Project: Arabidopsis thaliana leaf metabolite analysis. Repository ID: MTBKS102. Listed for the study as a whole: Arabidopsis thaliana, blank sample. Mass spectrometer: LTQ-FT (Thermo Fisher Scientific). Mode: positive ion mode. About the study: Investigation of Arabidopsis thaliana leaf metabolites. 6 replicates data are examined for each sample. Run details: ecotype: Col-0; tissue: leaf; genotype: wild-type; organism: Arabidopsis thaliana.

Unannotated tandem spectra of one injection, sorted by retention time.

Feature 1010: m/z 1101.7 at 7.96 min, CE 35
m/z	339.2	485.3	486.4	504.2	536.2	607.3	608.3	632.2	647.2	648.2	665.3	666.3	745.2	834.3	859.4	875.0	891.7	892.5	988.5	1043.4	1044.5	1083.6	1084.6
I	5.9	12.0	9.2	4.6	2.3	7.1	3.0	4.3	20.0	8.1	100.0	20.8	4.8	3.1	2.2	2.3	7.3	10.3	3.0	28.1	7.0	17.7	8.9

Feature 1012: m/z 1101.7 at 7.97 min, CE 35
m/z	339.1	391.3	485.3	486.3	504.3	514.3	536.2	598.4	607.2	608.2	632.3	647.2	648.3	665.3	666.4	745.2	746.3	833.6	834.3	859.4	874.5	891.4	892.3	970.4	988.4	1043.4	1044.4	1083.5	1084.6
I	6.1	3.3	13.5	10.6	4.9	2.6	2.5	2.4	6.7	2.1	2.6	23.8	7.9	100.0	27.6	6.0	3.5	3.0	3.9	3.0	3.2	5.5	13.3	2.5	4.0	32.9	7.6	22.8	10.9

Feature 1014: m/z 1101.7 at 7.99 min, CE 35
m/z	339.2	391.4	485.3	486.3	504.2	514.3	536.4	598.3	607.3	632.3	647.3	648.3	665.2	666.3	745.4	833.9	834.6	859.4	874.4	891.5	892.4	893.3	970.6	1043.4	1044.5	1083.6	1084.7
I	5.2	3.2	14.3	11.6	3.3	2.7	4.6	2.3	12.4	4.1	19.7	6.3	100.0	28.5	3.2	2.8	2.5	4.9	2.5	4.7	9.9	3.5	2.8	35.6	10.7	18.3	11.1

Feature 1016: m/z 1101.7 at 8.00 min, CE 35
m/z	339.2	391.4	485.3	486.3	504.2	536.2	598.3	607.3	632.4	647.3	648.4	665.3	666.3	745.3	834.4	859.4	891.2	892.3	893.3	988.3	1043.4	1044.3	1083.5	1084.6
I	5.2	2.9	12.1	8.8	3.5	3.6	3.2	11.2	2.1	20.5	6.5	100.0	28.4	4.8	5.1	4.5	6.4	13.8	2.4	2.7	33.5	5.2	24.7	14.0

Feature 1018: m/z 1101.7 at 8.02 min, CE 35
m/z	339.2	391.3	485.3	486.2	504.2	514.2	536.2	598.3	607.4	608.3	632.3	647.3	648.2	665.3	666.3	745.3	834.4	859.4	891.5	892.3	893.4	970.4	988.5	1043.4	1044.5	1083.5	1084.6
I	4.9	2.6	13.5	8.7	3.7	3.1	3.3	2.9	8.5	2.6	2.9	19.2	6.3	100.0	23.1	4.2	2.8	2.4	5.2	12.2	2.7	2.9	2.9	36.1	7.8	22.7	11.8

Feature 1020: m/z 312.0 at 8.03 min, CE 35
m/z	175.1	177.1	178.0	179.2	180.2	181.2	202.0	203.2	204.0	205.0	206.0	208.3	209.1	210.1	211.2	212.1	218.1	242.0	244.1	245.3	246.1	247.1	248.1	249.1	267.9	268.9	269.9	270.9	282.0	283.0	284.0	285.0	292.4	293.1	295.0
I	3.2	10.7	2.5	2.7	3.2	2.2	7.7	2.2	32.2	8.1	11.3	5.5	8.0	9.8	11.5	2.9	2.9	4.5	16.3	18.9	84.3	43.3	38.3	7.0	18.0	20.5	60.5	12.2	50.0	35.9	100.0	7.7	2.4	3.2	2.1

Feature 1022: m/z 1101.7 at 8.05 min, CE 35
m/z	339.1	391.2	485.2	486.2	504.2	536.4	598.3	607.2	632.3	647.2	648.2	665.2	666.3	745.3	746.5	834.3	859.2	891.4	892.3	893.4	988.4	989.5	1043.5	1044.4	1083.6	1084.6
I	5.4	2.1	14.1	8.3	4.2	2.3	2.9	9.8	4.8	18.9	7.4	100.0	26.8	4.0	2.1	6.5	3.2	4.6	12.2	2.9	2.6	2.2	30.9	10.4	26.4	14.7

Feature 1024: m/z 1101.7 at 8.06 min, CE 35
m/z	339.1	357.2	485.2	486.2	504.2	514.2	536.4	598.3	607.3	632.3	647.3	648.3	665.2	666.3	745.3	834.3	859.4	891.3	892.3	893.5	971.5	988.5	1043.4	1044.5	1083.6	1084.6
I	6.5	2.7	13.8	7.4	5.2	2.9	2.2	2.3	9.9	5.2	22.9	8.3	100.0	23.9	3.0	5.1	2.7	3.3	13.3	2.8	2.3	3.4	34.4	5.3	22.7	9.9

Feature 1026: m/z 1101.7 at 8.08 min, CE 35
m/z	339.3	372.2	391.2	485.2	486.2	504.2	514.2	536.2	607.3	608.3	632.3	647.3	648.3	665.3	666.4	745.3	746.4	833.7	834.4	859.2	875.4	891.4	892.4	893.4	970.3	988.5	1043.4	1044.4	1073.5	1083.6	1084.6
I	4.0	2.3	2.2	11.9	10.5	2.8	2.9	3.4	11.6	2.8	2.8	23.8	7.4	100.0	26.3	3.6	2.5	2.0	3.3	2.1	2.6	5.0	13.2	2.6	2.1	3.2	33.5	7.2	2.5	23.8	15.7

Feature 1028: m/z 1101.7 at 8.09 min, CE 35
m/z	339.3	391.3	485.3	486.3	487.3	536.3	598.5	607.3	632.3	647.2	648.3	665.3	666.3	745.4	746.4	834.5	874.3	875.3	891.5	892.3	893.4	971.5	1043.5	1044.5	1083.6	1084.7
I	4.0	2.1	14.8	10.2	2.8	2.5	2.9	9.8	3.8	20.6	6.1	100.0	28.6	2.4	2.1	5.6	2.1	2.1	3.8	13.2	2.2	2.1	32.4	7.9	21.8	10.0

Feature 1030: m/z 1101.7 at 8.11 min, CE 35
m/z	339.3	391.4	485.3	486.2	504.2	514.3	536.1	607.3	608.3	632.3	647.2	648.3	665.3	666.3	745.2	746.2	834.1	859.4	874.5	891.6	892.3	971.4	988.8	1043.4	1044.5	1083.5	1084.6
I	6.0	3.3	16.9	13.5	4.7	3.4	3.1	7.6	2.7	5.3	23.1	6.5	100.0	31.3	3.4	3.2	5.6	2.7	2.0	7.0	9.6	2.6	2.0	33.7	5.3	26.3	13.0

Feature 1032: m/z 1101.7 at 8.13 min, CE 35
m/z	339.1	485.3	486.3	504.2	514.3	536.3	607.4	632.3	647.3	648.3	665.3	666.2	745.6	834.3	859.4	874.5	891.5	892.4	893.4	988.6	1043.4	1044.5	1083.6	1084.7
I	4.2	14.1	8.2	3.2	2.5	2.5	9.1	5.3	25.5	6.7	100.0	23.9	5.9	5.1	3.4	2.7	4.2	13.0	2.8	2.1	30.9	6.6	25.2	10.9

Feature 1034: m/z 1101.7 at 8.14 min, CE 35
m/z	339.2	391.2	485.2	486.3	504.2	514.1	536.2	579.4	598.2	607.2	608.3	632.4	647.3	648.3	665.2	666.3	745.3	746.2	834.4	891.6	892.4	1043.3	1044.5	1083.5	1084.6
I	4.4	3.9	13.2	8.4	2.7	3.0	3.0	2.3	3.0	7.4	4.1	2.8	20.6	6.9	100.0	35.1	4.8	2.0	4.7	4.9	14.6	34.5	14.0	19.8	15.1

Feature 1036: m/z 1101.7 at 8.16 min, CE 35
m/z	339.2	485.2	486.2	504.2	514.3	607.3	608.4	632.3	637.2	647.2	648.3	665.2	666.3	745.3	834.4	859.4	891.4	892.4	988.6	1043.4	1044.4	1083.6	1084.6
I	5.3	14.6	8.8	4.8	3.7	8.9	2.6	3.7	2.5	22.4	5.6	100.0	21.0	2.1	3.2	2.4	3.4	11.9	3.2	34.5	7.6	27.5	10.1

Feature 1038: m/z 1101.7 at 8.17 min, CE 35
m/z	339.2	391.2	485.4	486.4	504.3	536.3	598.4	607.3	608.3	632.2	647.3	648.3	665.3	666.3	745.3	834.0	835.3	859.4	891.4	892.3	893.3	970.4	988.4	989.4	1043.4	1044.4	1083.6	1084.6
I	5.7	2.1	12.1	9.7	4.2	2.2	2.7	8.1	2.4	4.7	17.1	6.4	100.0	23.8	4.3	5.8	2.0	3.5	3.9	15.6	2.2	2.8	2.3	2.4	36.5	6.8	16.8	10.4

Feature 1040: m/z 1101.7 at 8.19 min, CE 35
m/z	339.2	372.1	485.3	486.3	504.2	514.3	598.4	607.3	608.4	632.3	647.3	648.3	665.3	666.2	745.3	834.3	859.5	875.4	891.6	892.4	970.5	1043.4	1044.5	1083.5	1084.6
I	4.5	2.0	13.7	11.1	3.1	2.3	2.9	9.6	2.7	3.7	24.0	7.6	100.0	25.8	4.7	4.2	4.1	2.9	4.7	11.5	3.1	29.1	9.0	26.9	10.9

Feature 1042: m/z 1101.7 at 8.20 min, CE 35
m/z	339.3	391.1	485.3	486.2	487.2	504.2	514.2	536.2	598.3	607.3	608.3	632.4	647.2	648.3	665.2	666.3	745.3	834.3	859.5	874.1	875.5	891.5	892.4	970.5	971.5	988.4	1043.4	1044.5	1083.6	1084.6
I	5.9	2.6	9.9	11.5	2.4	2.5	2.9	2.8	2.4	7.7	3.4	2.2	24.8	5.6	100.0	24.0	2.8	4.3	2.7	2.5	2.4	5.9	14.2	2.4	2.9	2.7	34.2	10.8	22.4	14.7

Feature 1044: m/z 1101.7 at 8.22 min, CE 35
m/z	339.3	391.3	485.3	486.3	504.2	514.3	598.3	607.3	608.4	632.5	647.2	648.3	665.3	666.3	745.5	746.4	834.2	859.4	891.4	892.4	970.5	988.5	1043.5	1044.6	1083.5	1084.6
I	3.8	3.8	12.3	9.1	4.6	2.1	2.2	8.3	2.5	2.2	20.4	7.3	100.0	22.3	3.4	2.7	3.8	4.4	3.2	11.7	3.7	2.4	32.7	6.0	21.5	14.1

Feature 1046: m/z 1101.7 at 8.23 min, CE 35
m/z	339.1	391.3	485.3	486.3	504.3	514.3	536.3	607.4	608.4	632.4	647.3	648.3	665.2	666.3	745.3	834.3	859.5	874.5	891.6	892.4	893.3	988.4	1043.4	1044.4	1083.6	1084.6
I	3.1	3.0	13.2	9.5	4.3	3.7	4.4	8.2	2.2	4.5	21.2	6.1	100.0	24.0	3.1	5.1	2.5	3.2	6.5	9.4	2.5	2.6	27.0	6.4	23.2	7.9

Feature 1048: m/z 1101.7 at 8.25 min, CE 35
m/z	339.2	391.4	485.4	486.3	504.3	514.2	536.2	607.3	608.3	632.3	633.5	637.4	647.3	648.4	665.2	666.3	745.3	834.3	859.3	874.2	891.4	892.4	893.4	988.5	989.4	1043.4	1044.5	1073.8	1083.6	1084.5
I	7.7	2.5	12.2	10.6	5.1	3.6	2.8	10.0	2.4	2.8	2.1	2.3	24.6	8.4	100.0	25.8	2.6	6.6	4.3	2.9	4.3	12.2	2.0	2.5	2.2	34.7	10.9	2.3	23.7	14.6

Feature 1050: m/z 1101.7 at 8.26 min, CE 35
m/z	339.1	357.2	372.1	391.3	485.3	486.3	504.2	514.4	598.3	607.3	608.4	632.4	637.4	647.3	648.3	665.2	666.2	745.2	834.3	859.4	875.3	891.5	892.3	893.5	970.4	988.4	1043.4	1044.5	1083.6	1084.6
I	5.0	2.2	2.3	2.1	16.7	10.7	4.7	2.4	2.7	13.2	2.6	4.4	3.2	22.2	7.6	100.0	31.0	4.3	8.2	4.7	3.0	4.8	17.2	3.0	3.2	3.3	31.4	8.1	25.2	15.6

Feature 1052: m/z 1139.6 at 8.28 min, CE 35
m/z	914.5	1010.5	1053.5	1081.6	1082.6	1083.7	1111.6	1121.6	1122.6
I	2.0	3.9	2.7	100.0	60.2	5.3	2.5	39.3	24.2

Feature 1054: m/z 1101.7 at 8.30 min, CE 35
m/z	339.2	391.3	485.2	486.3	504.2	514.2	536.2	598.3	607.2	632.4	647.3	648.3	665.2	666.3	745.3	834.4	835.4	859.5	875.3	891.8	892.5	893.4	970.5	988.6	989.5	1042.9	1043.5	1044.6	1083.5	1084.6
I	5.3	4.7	15.5	11.2	5.9	3.2	3.2	3.5	9.3	4.3	24.0	9.6	100.0	33.2	4.2	4.9	3.0	4.5	2.6	7.5	11.4	5.3	2.0	3.6	2.1	5.3	36.8	5.6	29.2	16.7

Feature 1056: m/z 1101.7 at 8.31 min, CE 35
m/z	339.2	372.3	391.3	485.3	486.2	504.2	514.2	607.3	608.3	632.3	647.3	648.4	665.3	666.3	745.4	834.4	859.4	891.3	892.3	893.4	988.6	1043.3	1044.4	1083.6	1084.5
I	4.7	2.5	3.2	14.3	7.8	3.2	2.9	9.8	2.1	3.0	23.8	5.0	100.0	26.2	3.3	3.1	4.0	4.6	13.1	3.2	2.3	36.4	5.5	25.4	8.2

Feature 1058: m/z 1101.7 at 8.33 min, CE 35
m/z	339.2	485.4	486.3	504.2	514.3	536.3	607.3	632.3	647.2	648.3	665.3	666.2	745.4	746.3	834.5	859.6	891.8	892.5	893.4	988.5	1043.4	1044.4	1083.5	1084.5
I	4.5	13.2	9.5	5.4	2.5	3.4	10.0	3.0	19.8	5.4	100.0	25.4	2.5	2.2	3.5	3.3	6.8	10.7	2.4	2.3	30.7	10.3	21.4	11.8

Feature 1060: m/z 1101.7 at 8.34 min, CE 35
m/z	339.2	391.3	485.3	486.3	504.2	514.3	536.2	598.3	607.2	632.4	647.3	648.3	665.3	666.3	745.4	746.3	834.4	859.2	891.6	892.4	893.4	988.5	1043.4	1044.5	1073.6	1083.5	1084.6
I	6.3	2.7	14.1	10.3	5.0	2.2	3.4	3.0	9.4	4.5	21.6	8.0	100.0	22.4	2.9	2.2	3.7	3.6	7.8	11.4	2.2	2.5	34.1	7.9	2.1	23.3	10.8

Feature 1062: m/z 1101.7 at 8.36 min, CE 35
m/z	339.1	357.2	391.3	485.2	486.2	504.2	514.3	536.2	598.3	607.3	608.3	632.3	647.2	648.3	665.3	666.3	745.3	834.4	859.5	874.4	875.5	891.6	892.4	893.3	1042.9	1043.5	1044.5	1083.5	1084.5
I	6.6	2.9	4.2	9.2	9.1	5.9	3.3	3.1	2.4	8.1	2.5	3.2	23.4	10.3	100.0	28.7	4.3	5.6	3.8	3.1	2.8	5.6	11.5	3.1	3.2	35.3	9.9	21.1	13.3

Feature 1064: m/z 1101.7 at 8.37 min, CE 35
m/z	339.2	391.3	485.2	486.2	504.2	514.3	536.3	598.4	607.3	608.3	632.2	647.3	648.2	665.2	666.3	745.2	834.5	859.5	875.3	891.6	892.4	893.4	970.5	971.6	1043.4	1044.5	1083.5	1084.6
I	5.3	2.5	13.0	8.5	3.9	2.8	3.5	2.8	10.9	2.5	3.5	24.7	5.7	100.0	25.4	4.9	5.1	3.9	2.8	6.0	16.2	2.5	2.5	2.2	33.7	5.9	24.0	12.1

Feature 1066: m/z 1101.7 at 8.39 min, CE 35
m/z	339.2	391.4	485.3	486.1	504.1	514.2	536.3	598.3	607.3	632.4	647.3	648.3	665.2	666.4	745.4	834.3	859.3	891.4	892.4	971.5	988.5	1043.4	1044.5	1083.6	1084.6
I	4.5	3.3	15.1	9.7	6.5	2.4	3.7	2.9	9.7	2.8	20.0	7.3	100.0	23.4	3.6	5.2	4.3	5.8	13.2	2.7	2.6	36.4	4.4	27.6	9.6

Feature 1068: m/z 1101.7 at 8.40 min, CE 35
m/z	339.1	357.2	391.2	485.3	486.3	504.3	514.2	536.2	598.4	607.3	608.4	632.4	647.3	648.4	665.3	666.3	745.3	834.3	859.4	891.7	892.5	970.5	971.7	1043.4	1044.4	1083.6	1084.7
I	5.1	2.0	3.5	16.6	9.9	4.3	2.5	2.9	2.1	9.8	3.4	3.7	24.1	8.4	100.0	25.6	4.6	3.8	4.0	6.0	13.5	2.5	2.4	39.5	7.0	24.8	12.8

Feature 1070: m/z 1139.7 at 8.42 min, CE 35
m/z	1010.5	1011.6	1053.6	1081.6	1082.6	1083.5	1111.7	1121.6	1122.6	1123.7
I	4.9	2.3	3.9	100.0	58.5	6.4	3.3	37.8	23.4	2.2

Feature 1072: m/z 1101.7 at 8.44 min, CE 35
m/z	339.3	357.0	485.2	486.2	504.4	536.0	598.4	607.3	608.3	632.2	647.3	648.3	665.2	666.3	745.4	834.2	859.4	874.1	891.4	892.3	893.6	970.4	971.5	988.3	1043.4	1044.5	1083.5	1084.7
I	4.3	2.8	14.9	9.4	4.6	2.8	2.4	9.4	2.1	3.0	20.4	7.1	100.0	24.9	3.5	3.8	3.9	3.0	4.8	14.5	2.5	2.8	2.2	3.2	32.7	7.0	21.1	12.2

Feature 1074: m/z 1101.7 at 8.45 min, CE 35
m/z	339.1	340.1	391.2	485.3	486.2	504.3	514.3	536.2	598.4	607.3	608.4	632.2	647.3	648.3	665.3	666.3	745.3	834.3	859.4	891.3	892.3	893.1	970.4	971.4	988.4	989.5	1043.5	1044.5	1083.6	1084.6
I	6.4	2.0	4.8	12.0	10.3	3.8	2.6	2.5	3.4	10.2	2.1	3.0	20.1	6.6	100.0	29.8	3.5	5.5	2.9	3.4	15.5	2.1	2.4	3.0	2.1	2.1	36.8	6.4	24.1	11.6

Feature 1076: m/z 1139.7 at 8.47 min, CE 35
m/z	1010.5	1011.6	1053.7	1081.6	1082.6	1083.5	1111.6	1121.6	1122.6
I	4.6	2.4	2.6	100.0	60.2	3.1	3.0	32.5	26.1

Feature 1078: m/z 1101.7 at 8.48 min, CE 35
m/z	339.2	485.3	486.3	504.2	514.3	536.2	598.4	607.3	608.3	619.3	632.4	647.2	648.3	665.3	666.4	745.4	834.3	859.4	875.4	891.6	892.4	893.4	971.5	988.4	1043.4	1044.5	1083.6	1084.5
I	5.9	13.1	7.8	4.8	3.1	2.5	2.1	8.0	2.7	2.0	5.8	18.5	8.1	100.0	29.9	3.6	5.0	2.7	2.9	4.8	14.4	3.6	2.1	2.0	32.2	9.2	21.4	14.5

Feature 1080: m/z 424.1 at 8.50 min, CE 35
m/z	192.1	259.0	260.0	277.0	278.1	295.1	296.1	349.1	406.3
I	2.2	24.0	4.1	66.6	7.5	100.0	9.4	13.8	2.1

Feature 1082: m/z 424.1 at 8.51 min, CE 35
m/z	259.0	260.0	277.0	278.0	295.0	296.1	349.0	350.1
I	24.8	4.0	67.9	9.2	100.0	10.6	14.3	2.7

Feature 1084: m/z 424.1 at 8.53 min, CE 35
m/z	259.1	260.0	277.0	278.1	295.0	296.0	349.0	350.0
I	22.6	5.4	64.2	7.5	100.0	10.0	13.4	2.2

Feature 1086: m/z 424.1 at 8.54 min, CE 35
m/z	259.1	260.0	277.0	278.0	295.1	296.0	349.0
I	23.0	4.9	62.7	7.6	100.0	8.9	14.1

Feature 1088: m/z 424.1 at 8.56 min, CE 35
m/z	259.1	260.1	277.1	278.2	295.1	296.0	349.1	350.1
I	25.7	5.0	62.3	7.9	100.0	10.3	12.2	2.3
